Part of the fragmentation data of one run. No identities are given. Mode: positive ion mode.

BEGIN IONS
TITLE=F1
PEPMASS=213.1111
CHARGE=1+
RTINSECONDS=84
81.0170 44
88.0761 51
99.0439 65
111.0803 69
125.0595 82
165.0521 52
167.0703 170
195.1002 116
208.8383 43
213.1097 999
END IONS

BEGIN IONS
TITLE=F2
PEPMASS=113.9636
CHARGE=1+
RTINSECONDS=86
90.9477 999
108.9582 240
113.9636 353
END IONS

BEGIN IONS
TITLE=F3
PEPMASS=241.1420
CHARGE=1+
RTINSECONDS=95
99.0441 65
111.0803 41
165.0897 46
179.0674 124
183.1016 56
192.8959 36
195.1019 38
197.0100 38
205.1401 44
206.8828 35
223.0962 50
241.1409 999
END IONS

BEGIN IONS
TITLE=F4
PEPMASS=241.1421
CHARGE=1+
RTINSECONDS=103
80.0369 50
80.0414 57
95.0492 119
99.0440 168
121.1016 55
135.0800 64
170.8666 55
177.0894 56
179.0677 162
181.0860 77
195.1009 97
211.0930 64
223.0961 144
229.1047 133
241.1410 999
END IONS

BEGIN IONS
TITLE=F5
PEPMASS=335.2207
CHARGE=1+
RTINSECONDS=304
79.0542 58
81.0699 127
85.0646 108
91.0541 61
93.0699 168
95.0492 64
95.0853 130
105.0698 101
107.0856 129
109.0645 102
109.1011 78
111.0804 58
119.0853 94
121.1007 103
123.0801 112
125.0960 143
133.1009 102
135.0806 60
135.1164 58
145.1009 81
149.0959 92
151.1118 85
159.1165 70
161.0960 59
163.1116 97
235.1687 61
317.2098 163
335.2193 999
END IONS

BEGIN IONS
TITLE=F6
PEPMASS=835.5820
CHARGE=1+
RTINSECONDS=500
81.0704 36
186.8103 34
193.9056 33
196.2261 32
353.2293 132
395.8079 37
412.6645 36
507.4528 39
539.1735 38
574.7917 35
579.3484 90
647.4822 106
835.5887 999
END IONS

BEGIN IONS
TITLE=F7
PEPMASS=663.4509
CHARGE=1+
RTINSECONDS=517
327.0776 226
383.1406 446
439.2031 632
495.2655 999
551.3276 400
607.3907 231
663.4562 67
END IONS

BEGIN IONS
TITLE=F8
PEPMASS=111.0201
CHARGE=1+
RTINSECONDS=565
88.0043 999
97.0095 673
106.0147 41
END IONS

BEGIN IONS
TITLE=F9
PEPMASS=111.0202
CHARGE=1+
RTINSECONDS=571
88.0043 999
97.0095 759
106.0147 74
END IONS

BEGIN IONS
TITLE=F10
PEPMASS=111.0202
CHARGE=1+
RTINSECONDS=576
88.0043 999
97.0095 699
END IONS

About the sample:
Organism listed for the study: Homo sapiens
MS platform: Q Exactive
Study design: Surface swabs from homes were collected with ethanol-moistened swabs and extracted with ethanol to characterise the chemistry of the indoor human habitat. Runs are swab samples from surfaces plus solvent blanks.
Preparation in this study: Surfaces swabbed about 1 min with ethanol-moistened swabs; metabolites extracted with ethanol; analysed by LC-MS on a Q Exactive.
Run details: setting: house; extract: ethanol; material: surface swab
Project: Homechem LCMS data
Accession: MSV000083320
